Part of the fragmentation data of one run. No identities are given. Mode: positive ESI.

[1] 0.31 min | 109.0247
mz,intensity
109.0236,100
79.0150,37
80.9933,26
76.9693,10
90.9815,7
62.0355,3
79.0471,2
81.1026,2
94.0566,1

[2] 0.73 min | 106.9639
mz,intensity
88.9520,100
75.0023,66
60.9867,53
70.9807,52
59.0072,39
89.0184,29
77.0180,23
97.9585,6
56.9642,4
88.9874,4

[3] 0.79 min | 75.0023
mz,intensity
75.0029,100
65.9753,23

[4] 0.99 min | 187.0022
mz,intensity
187.0019,100
117.9376,30
154.9816,23
168.9565,22
168.9204,21
169.9410,11
168.9891,9
170.9211,7
136.9326,6
124.9943,6

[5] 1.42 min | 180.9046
mz,intensity
180.9034,100
83.0212,9

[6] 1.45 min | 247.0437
mz,intensity
247.0423,100
229.0343,17
187.0586,10
187.1496,4
229.0668,4
188.0954,2

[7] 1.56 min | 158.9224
mz,intensity
158.9235,100
61.0394,25
140.9239,12
84.0841,9
98.9830,4

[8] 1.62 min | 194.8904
mz,intensity
194.8921,100
83.0169,6
83.0419,1

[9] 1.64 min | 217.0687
mz,intensity
217.0690,100
180.9007,37
94.0702,7

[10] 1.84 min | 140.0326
mz,intensity
82.9456,100
121.9544,58
78.0859,20
85.9423,17
50.9137,12

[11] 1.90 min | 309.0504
mz,intensity
173.0130,100
128.9861,53
219.0177,25
135.0049,24
201.0061,12
145.0152,11
100.9883,7
146.9946,6
218.9310,6
174.9906,5

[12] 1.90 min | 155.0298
mz,intensity
128.9865,100
64.9973,94
110.9760,87
100.9916,80
55.0180,52
56.9651,47
116.9923,17
80.0006,12
68.9674,10
111.9814,9

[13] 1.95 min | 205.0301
mz,intensity
85.0294,100
86.0331,81
114.9986,69
133.0085,67
60.9854,18
169.0112,14
99.0053,13
61.0407,12
177.0363,11
159.0245,10

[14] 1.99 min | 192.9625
mz,intensity
135.0032,100
192.9637,68
174.9932,51
161.0012,15
98.0981,11
134.8863,8
146.9608,6
80.9488,6
128.9854,5
100.9643,4

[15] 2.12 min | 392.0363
mz,intensity
124.9381,100
392.0372,33
290.0860,22
374.0241,12
136.0616,10
80.9465,7
142.9476,6
336.7909,5
180.9044,5
180.0268,5

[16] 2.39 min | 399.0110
mz,intensity
206.9832,100
124.9904,29
186.9917,27
267.0085,11
293.0159,9
168.9803,9
140.9858,8
126.9727,7
361.0225,7
283.9771,6

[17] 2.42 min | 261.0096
mz,intensity
153.0025,100
127.0236,74
164.9310,63
109.0122,58
83.0331,47
211.0034,40
86.9914,39
199.0091,38
206.9043,35
155.0212,30

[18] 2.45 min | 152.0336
mz,intensity
59.0724,100
108.0799,27
137.0851,25
132.9471,21
134.0945,7
124.0058,6

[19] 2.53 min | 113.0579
mz,intensity
76.9285,100
76.9959,62
75.0027,61
74.9288,52
62.9810,49
68.9816,45
67.9745,34
82.9709,27
96.0827,23
81.0560,19

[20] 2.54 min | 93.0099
mz,intensity
93.0128,100
74.9301,26
75.0017,24
75.0427,8
61.9515,8
56.9633,5
62.9903,5
76.9275,5
90.9962,3
74.9551,2

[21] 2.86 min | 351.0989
mz,intensity
203.0236,100
143.0016,27
187.0280,16
98.9754,13
158.9970,11
247.0475,7
160.9470,3

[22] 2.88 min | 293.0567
mz,intensity
143.0018,100
203.0229,66
98.9754,40
158.9986,39
187.0294,27
100.9900,17
84.9604,16
56.9636,12
69.0354,9
156.9567,8

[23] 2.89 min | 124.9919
mz,intensity
124.9924,100
107.0285,45
81.0005,21
82.9979,15
92.9775,14
77.0187,13
88.9497,12
74.9327,11
92.9412,4
68.9780,3

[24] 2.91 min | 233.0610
mz,intensity
105.0132,100
147.0223,70
84.9596,56
114.9222,55
147.0586,43
151.0109,37
194.8727,33
216.9932,31
130.9989,31
136.9334,27

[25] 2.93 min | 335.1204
mz,intensity
187.0450,100
124.9900,40
192.8878,36
247.0569,35
280.8894,32
263.8677,31
169.0166,27
298.8958,26
132.9854,25
213.0636,25

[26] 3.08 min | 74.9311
mz,intensity
74.9314,100
65.4594,6

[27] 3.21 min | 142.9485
mz,intensity
142.9481,100
83.0210,14
84.9596,10
115.0087,9
124.9362,8
133.9346,7
115.0777,5
91.0086,5
126.9573,2
110.9552,2

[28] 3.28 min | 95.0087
mz,intensity
95.0087,100
92.9930,18
76.9264,13
76.9991,9
76.9642,8
75.0031,4

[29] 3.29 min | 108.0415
mz,intensity
108.0415,100
76.9300,14
88.9514,3
74.9308,3
77.0181,2
78.0229,1

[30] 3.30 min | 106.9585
mz,intensity
106.9570,100
88.9529,68
77.0182,65
74.9300,51
89.0402,39
87.9439,33
75.0014,29
89.0180,28
88.9915,20
78.9540,9

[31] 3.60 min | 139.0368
mz,intensity
74.9299,100
120.9536,49
60.9526,31
90.9921,27
118.9244,21
59.0068,19
89.0195,19
80.9473,18
95.0310,17
66.9861,17

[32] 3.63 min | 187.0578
mz,intensity
136.9315,100
118.9212,18
56.9632,17
154.9746,14
138.9806,11
168.9879,9
99.0442,8
136.9744,8
170.9131,7
147.9184,7

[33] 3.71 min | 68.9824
mz,intensity
69.0317,100
68.9823,40
69.0623,5

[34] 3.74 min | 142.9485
mz,intensity
142.9487,100
124.9898,5
125.0216,3
126.9518,3
122.9899,3
122.9430,2
86.9440,2
124.9734,2
110.9763,2
110.9481,2

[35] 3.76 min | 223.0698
mz,intensity
163.0375,100
145.0258,57
84.9587,36
69.0686,35
172.9434,21
118.9884,20
186.8804,18
90.0792,16
126.9292,12
207.0318,11

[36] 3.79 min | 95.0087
mz,intensity
95.0093,100
92.9945,14
75.0032,9
60.9845,6
76.9617,3
64.9541,3
76.9742,1

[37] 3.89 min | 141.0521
mz,intensity
76.9275,100
79.0106,27
122.9902,25
95.0043,22
116.9279,18
56.0201,17
122.9480,16
109.0212,12
104.9599,11
122.9251,11

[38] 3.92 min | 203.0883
mz,intensity
152.9793,100
122.9693,26
171.0625,25
138.9618,22
166.9955,12
80.9468,11
170.8499,9
170.9208,8
170.9889,8
82.9458,6

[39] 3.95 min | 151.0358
mz,intensity
151.0355,100
133.0299,22
118.9839,16
82.9449,14
132.8905,14
132.9016,14
103.0127,11
132.9570,11
119.0087,4
55.0157,3

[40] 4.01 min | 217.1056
mz,intensity
217.1046,100
138.9085,33
185.0266,31
184.9622,30
61.0410,29
166.9938,23
56.9639,23
68.9840,23
156.9526,22
166.9547,19

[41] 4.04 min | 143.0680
mz,intensity
62.9602,100
92.9743,82
136.9306,49
92.9485,34
94.9808,32
83.0073,25
82.9386,23
99.9395,21
68.0201,18
74.9308,17

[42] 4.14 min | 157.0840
mz,intensity
60.9526,100
157.0838,95
138.9262,64
95.0329,62
106.9556,33
92.9487,31
74.9299,26
92.9044,12
79.9581,10
138.9701,8

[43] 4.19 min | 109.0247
mz,intensity
109.0244,100
76.9283,26
79.0154,20
90.9790,12
59.0082,9
107.0067,8
95.0072,6
76.9949,5
92.0598,2

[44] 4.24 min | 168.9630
mz,intensity
136.9319,100
151.0352,24
124.9928,12
123.0025,10
101.0062,7
152.9562,7
150.9750,5
136.8824,4
118.9228,4
134.9578,4

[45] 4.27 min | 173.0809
mz,intensity
85.0282,100
136.9317,76
124.9638,74
140.9531,49
154.9722,39
173.0773,18
152.9812,18
108.9794,15
78.9646,14
76.9289,11

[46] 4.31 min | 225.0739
mz,intensity
84.9600,100
161.9170,68
115.0506,52
146.9051,36
196.9167,29
192.9420,29
128.9662,27
170.8487,24
174.9565,23
225.0719,21

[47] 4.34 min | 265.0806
mz,intensity
149.0317,100
228.9745,99
210.8820,85
216.8586,74
158.9977,73
84.9571,73
246.9218,72
177.8979,64
247.9414,61
58.0628,61

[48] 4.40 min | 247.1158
mz,intensity
247.1181,100
229.0131,19
228.9572,10
214.9160,9
182.9362,9
196.8477,7
213.9091,6
171.0107,5
192.8849,3
214.9580,3

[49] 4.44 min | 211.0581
mz,intensity
84.9581,100
174.8799,25
57.0690,25
211.0594,23
152.0416,13
178.9768,12
178.9556,10
193.1042,9
192.9413,8

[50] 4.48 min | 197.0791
mz,intensity
84.9603,100
148.9659,79
197.0768,73
120.9798,46
146.9583,44
159.0115,36
135.0020,34
150.9477,32
80.9731,25
153.0176,23

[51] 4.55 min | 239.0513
mz,intensity
143.0417,100
84.9613,33
118.9874,26
100.0365,15
220.9270,14
160.9385,13
177.0222,9
86.9558,7
194.8587,7
65.9840,7

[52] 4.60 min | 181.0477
mz,intensity
84.9601,100
134.9430,22
93.0125,16
85.0076,15
145.0407,15
116.9304,15
121.0057,12
120.9748,10
150.9614,8
163.9821,7

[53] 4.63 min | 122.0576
mz,intensity
118.9210,100
56.9657,49
72.9871,24
60.9881,15
89.9036,11
76.9967,10
75.0003,7

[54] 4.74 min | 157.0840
mz,intensity
74.9305,100
118.9206,74
139.0076,54
112.9891,34
157.0832,29
92.9010,25
56.9627,10

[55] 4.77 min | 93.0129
mz,intensity
93.0126,100
75.0019,33
74.9315,15
60.9516,6
68.9818,2

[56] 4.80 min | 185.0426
mz,intensity
136.9839,100
122.9680,74
166.9948,48
152.9804,39
135.0214,31
120.9549,26
74.9310,17
148.9597,17
153.0323,16
104.9591,16

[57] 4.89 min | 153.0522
mz,intensity
88.9528,100
104.9563,45
105.0101,39
122.9698,33
120.9519,19
92.0459,18
93.0120,17
102.9437,17
93.0716,16
121.0056,15

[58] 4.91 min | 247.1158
mz,intensity
215.0888,100
247.1134,59
196.9850,23
214.9226,20
140.9157,18
203.0579,17
196.9163,14
170.9282,12
155.0032,12
169.8974,12

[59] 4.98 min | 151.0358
mz,intensity
103.0138,100
119.0088,98
88.9991,47
88.9140,31
62.9804,19
133.0229,16
86.9657,4
118.0957,3

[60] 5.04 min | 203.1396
mz,intensity
185.0065,100
170.9910,71
203.1392,68
152.9806,32
170.9181,8
84.9600,7
171.0458,6
99.0276,5
134.9404,3
184.9736,3

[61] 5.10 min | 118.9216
mz,intensity
101.0088,100
118.9221,43
86.9567,25
90.9961,11
68.9826,9
88.9591,8
90.9802,8
62.9817,7
90.9025,6
89.0250,6

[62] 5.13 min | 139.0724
mz,intensity
74.9309,100
89.0197,19
80.9467,17
97.9549,16
121.0048,14
120.9254,12
90.9932,10
77.0188,10
88.9501,9
95.0340,9

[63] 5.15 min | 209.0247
mz,intensity
209.0261,100
192.8531,18
177.0279,13
165.9200,10
190.9492,8
191.0210,8
162.9922,8
173.0466,7
144.9824,6
183.0194,6

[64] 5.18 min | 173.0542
mz,intensity
124.9649,100
136.9315,71
154.9754,71
122.9451,31
140.9564,29
56.9659,28
106.9525,25
116.9311,21
127.0406,18
118.9223,16

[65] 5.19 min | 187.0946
mz,intensity
187.0938,100
136.9308,87
124.9670,28
98.9748,28
154.9710,19
168.9922,18
112.1001,18
138.9792,18
147.9176,15
140.9599,11

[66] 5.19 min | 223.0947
mz,intensity
223.0953,100
186.9699,17
125.0195,15
179.8943,14
84.9603,13
118.9968,10
148.9244,9
179.9331,7
177.0372,6
172.9306,6

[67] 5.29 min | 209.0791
mz,intensity
84.9603,100
209.0800,51
115.0073,42
158.9096,31
177.0181,31
172.9551,30
164.9620,29
112.9916,28
190.9426,26
58.9540,26

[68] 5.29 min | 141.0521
mz,intensity
76.9278,100
56.9658,75
122.9986,67
92.9583,63
68.9800,61
122.9134,34
122.9449,25
109.0248,12
118.9272,11

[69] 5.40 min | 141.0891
mz,intensity
76.9286,100
79.0142,47
78.9839,38
56.9917,27
62.9814,27
96.9266,26
122.9770,26
122.9919,22
106.9618,19
118.9275,19

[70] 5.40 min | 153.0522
mz,intensity
88.9524,100
109.0322,63
121.0037,52
104.9557,46
136.0413,43
122.9708,39
107.0301,35
84.9607,28
105.0119,26
59.0744,19

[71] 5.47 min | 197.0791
mz,intensity
197.0786,100
164.9696,8
132.9859,5
179.0267,5
161.0148,4
178.9620,4
178.9751,4
180.9179,3
136.9303,3
147.0038,2

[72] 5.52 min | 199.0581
mz,intensity
84.9586,100
120.9547,73
166.9598,71
150.9612,54
138.9638,54
148.9491,35
135.9380,30
136.9838,25
74.9283,24
138.9863,15

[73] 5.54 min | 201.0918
mz,intensity
136.9315,100
118.9206,16
84.9588,11
80.9498,11
113.0445,8
201.0905,8
123.0065,7
127.9375,5
183.9136,5
122.0280,4

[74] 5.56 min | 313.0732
mz,intensity
277.0972,100
233.0693,43
189.0428,17
145.0165,6
197.0120,4
56.9637,4
206.8954,4
215.0580,4

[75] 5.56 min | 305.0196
mz,intensity
197.0129,100
287.1277,61
169.0180,51
150.9706,27
215.0234,17
261.1299,13
155.0021,13
198.9901,13
240.8823,6
124.9900,5

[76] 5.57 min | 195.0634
mz,intensity
84.9603,100
163.0162,22
147.0216,21
118.9462,18
81.0727,17
195.0626,15
85.0105,15
164.9257,11
162.9403,9
182.9294,9

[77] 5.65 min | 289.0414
mz,intensity
127.0247,100
137.0410,70
199.0494,69
196.9950,68
262.0273,59
169.1334,58
181.0348,53
240.0539,49
206.9255,47
90.9754,46

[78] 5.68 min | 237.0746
mz,intensity
192.9380,100
186.9537,63
218.9401,63
172.9334,53
51.9408,43
190.9433,43
128.9496,39
130.8874,38
126.9414,27
135.1137,26

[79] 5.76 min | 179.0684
mz,intensity
131.0102,100
117.0302,74
137.0954,48
161.0206,47
140.9624,29
146.9567,27
57.0690,23
116.9836,22
133.0272,22
86.9549,20

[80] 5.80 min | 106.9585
mz,intensity
59.0074,100
75.0013,99
74.9309,96
89.0182,61
77.0177,38
88.9535,26
78.9855,11

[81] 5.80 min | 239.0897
mz,intensity
239.0887,100
206.9585,9
206.8851,6
220.9718,5
83.0839,5
220.9586,4
195.9014,4
179.0172,3
176.9018,2
207.9558,2

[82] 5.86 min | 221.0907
mz,intensity
84.9596,100
152.8800,61
203.0679,54
170.9456,51
112.9602,48
128.9847,36
139.0038,34
111.0470,33
176.8837,32
142.9816,27

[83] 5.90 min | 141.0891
mz,intensity
76.9277,100
79.0167,29
76.9966,14
64.9358,12
92.9918,11
119.9189,10
122.9902,7
82.9612,5

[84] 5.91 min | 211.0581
mz,intensity
84.9594,100
125.9054,58
162.9795,56
174.8793,42
178.8923,40
130.9585,36
167.0365,28
178.9581,28
109.0050,27
80.9480,26

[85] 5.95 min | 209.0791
mz,intensity
209.0796,100
84.9594,34
161.0379,16
172.9380,14
172.9559,11
123.0934,9
88.9522,9
169.9230,8
177.0339,7
162.9752,6

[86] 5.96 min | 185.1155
mz,intensity
136.9846,100
185.1149,24
84.9593,14
166.9980,13
74.9320,10
120.9537,10
122.9699,10
106.9726,10
152.9780,9
168.9478,9

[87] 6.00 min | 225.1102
mz,intensity
84.9592,100
225.1103,67
188.9313,33
190.8941,25
151.0747,24
170.9363,24
192.9377,23
178.9471,20
83.0199,18
207.0296,15

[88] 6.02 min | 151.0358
mz,intensity
103.0146,100
133.0237,36
88.9983,34
119.0108,26
132.9014,22
84.9599,21
89.0159,14
75.0014,12
88.9594,12
134.9410,8

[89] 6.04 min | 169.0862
mz,intensity
136.9317,100
151.0357,18
169.0845,13
152.9348,5
137.0188,5
140.9586,5

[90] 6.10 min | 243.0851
mz,intensity
243.0874,100
84.9593,80
166.9422,58
178.8843,46
206.9234,44
153.0528,40
196.9119,35
167.0677,30
178.9009,30
155.0683,27

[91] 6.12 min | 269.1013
mz,intensity
269.0996,100
250.9118,37
251.0898,31
207.0967,31
211.0976,30
222.9096,28
97.0722,23
187.9025,23
125.0996,22
165.0259,20

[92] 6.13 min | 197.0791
mz,intensity
146.9612,100
136.9316,47
83.0206,31
164.9695,29
165.0484,27
132.9012,25
132.9376,23
182.9778,22
105.9186,22
56.9659,21

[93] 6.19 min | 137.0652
mz,intensity
118.9206,100
88.9990,43
137.0670,16
119.0101,16
76.9268,15
104.9276,12
75.0042,11
60.9356,10
124.8726,6
92.9984,5

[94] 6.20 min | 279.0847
mz,intensity
279.0876,100
260.9494,47
214.9542,34
177.0878,28
242.9085,24
233.0727,21
84.0829,16
58.0637,15
200.9032,15
87.0421,14

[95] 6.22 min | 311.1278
mz,intensity
198.0432,100
84.9582,11
120.9554,10
198.1233,8
148.9602,8
164.9418,6
232.9465,6
260.9494,5
238.8516,5
183.9500,5

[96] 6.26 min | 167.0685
mz,intensity
120.9557,100
136.9826,76
88.9542,62
84.9597,48
106.9700,44
104.9507,39
157.9000,38
105.0111,37
91.9665,35
123.0129,31

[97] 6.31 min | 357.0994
mz,intensity
321.1225,100
233.0692,14
277.0960,12
189.0433,8

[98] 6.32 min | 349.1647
mz,intensity
349.1649,100
331.1559,38
305.1583,10
317.1189,4
185.0121,3
310.8114,2
303.1150,2
313.8446,2
261.1334,2
230.8807,1

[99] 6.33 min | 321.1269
mz,intensity
233.0705,100
321.1258,71
277.0960,60
189.0433,31
303.1389,24
145.0173,21
215.0594,18
259.0889,8
284.8771,8
302.8828,8

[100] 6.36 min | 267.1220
mz,intensity
209.0781,100
216.9374,56
179.1041,44
248.9031,23
234.9082,20
188.9456,18
221.1248,15
169.0452,15
123.0402,14
167.0685,13

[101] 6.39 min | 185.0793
mz,intensity
136.9845,100
122.9685,86
152.9800,55
120.9534,41
166.9936,35
74.9292,26
106.9727,17
152.9018,15
164.8702,12
152.9600,12

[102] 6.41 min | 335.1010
mz,intensity
303.1415,100
233.0715,21
335.1016,16
277.0957,12
203.0608,11
115.0048,6
317.0927,5
247.0859,5
145.0157,4
275.8299,4

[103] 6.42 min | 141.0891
mz,intensity
122.9487,100
69.0010,76
134.9408,60
76.9266,29
90.9778,17
79.0199,16
134.9628,9
79.0594,8

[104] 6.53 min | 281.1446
mz,intensity
281.1475,100
212.9465,69
230.9582,53
216.9416,47
198.9301,45
244.9311,11
235.0954,10
129.1004,8
262.8646,8
174.0942,7

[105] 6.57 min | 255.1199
mz,intensity
84.9599,100
181.0839,47
255.1202,38
192.9430,37
82.9444,34
173.9558,29
132.9948,25
158.9021,25
204.9159,25
190.9447,25

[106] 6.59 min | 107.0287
mz,intensity
74.9310,100
75.0029,97
59.0069,79
89.0163,51
78.9510,12
58.9698,11
90.9984,11
60.9835,10
88.9529,8
62.9810,5

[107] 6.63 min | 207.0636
mz,intensity
84.9615,100
161.9278,71
170.9331,60
178.8884,52
124.9116,49
156.9578,48
189.0034,47
156.9763,36
142.9520,35
80.9465,34

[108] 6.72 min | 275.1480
mz,intensity
275.1464,100
224.9095,14
224.9375,13
256.9008,9
197.9381,9
228.8682,8
204.9056,8
223.8794,8
224.9802,7
84.9599,7

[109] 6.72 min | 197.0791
mz,intensity
136.9339,100
88.9520,63
103.0111,57
146.9367,56
137.0604,55
86.9628,45
134.9213,42
164.9670,42
146.9580,41
123.9101,35

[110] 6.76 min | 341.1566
mz,intensity
209.0797,100
341.1569,39
95.0479,24
115.0739,19
258.9198,15
281.1345,14
97.0662,13
230.8742,13
236.8655,12
183.0636,12

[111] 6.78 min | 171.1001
mz,intensity
122.9695,100
152.9793,41
138.9651,40
121.0052,32
120.9538,19
171.1007,16
74.9314,15
135.0206,14
116.9334,13
134.9429,13

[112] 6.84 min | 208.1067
mz,intensity
190.0510,100
117.9241,83
164.9593,66
102.9466,62
133.0262,55
87.0448,54
208.1081,46
172.9356,42
189.9076,36
149.9243,34

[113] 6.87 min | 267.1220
mz,intensity
267.1183,100
209.0784,94
179.1055,75
216.9412,50
221.8907,29
249.1071,26
179.0658,25
58.9603,18
205.8718,17
198.9369,15

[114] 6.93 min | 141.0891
mz,intensity
76.9263,100
79.0126,67
95.0086,21
76.9961,19
90.9801,17
69.0007,16
122.9515,14
109.0244,13
108.9546,12
56.9656,10

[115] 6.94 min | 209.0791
mz,intensity
84.9622,100
147.0161,48
149.0075,46
190.9433,44
133.0206,40
147.9098,40
209.0793,38
144.9754,26
128.9650,23
137.0145,19

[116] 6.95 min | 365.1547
mz,intensity
365.1546,100
233.0707,13
321.1238,13
277.0955,9
347.1709,9
333.1555,7
303.1194,7
259.0845,6
189.0439,6
275.1138,6

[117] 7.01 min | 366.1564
mz,intensity
366.1574,100
269.9230,41
127.0753,27
333.1493,25
316.9096,23
329.8788,23
224.9085,23
350.1244,21
100.9909,21
348.1714,19

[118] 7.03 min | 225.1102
mz,intensity
160.9401,100
84.9594,77
88.9548,50
225.1091,50
74.9288,48
192.9400,47
139.0089,44
174.9614,29
121.0597,29
193.0332,26

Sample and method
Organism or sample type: Mus musculus
MS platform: 6545 Q-TOF LC/MS
Health: ARDS
Treatment: ARDS, engineered EVs (IL4)
Extract: chloroform-methanol-water (1:3:1)
Latitude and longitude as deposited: 40.00 N, 83.02 W
Material: bronchoalveolar lavage fluid
Title: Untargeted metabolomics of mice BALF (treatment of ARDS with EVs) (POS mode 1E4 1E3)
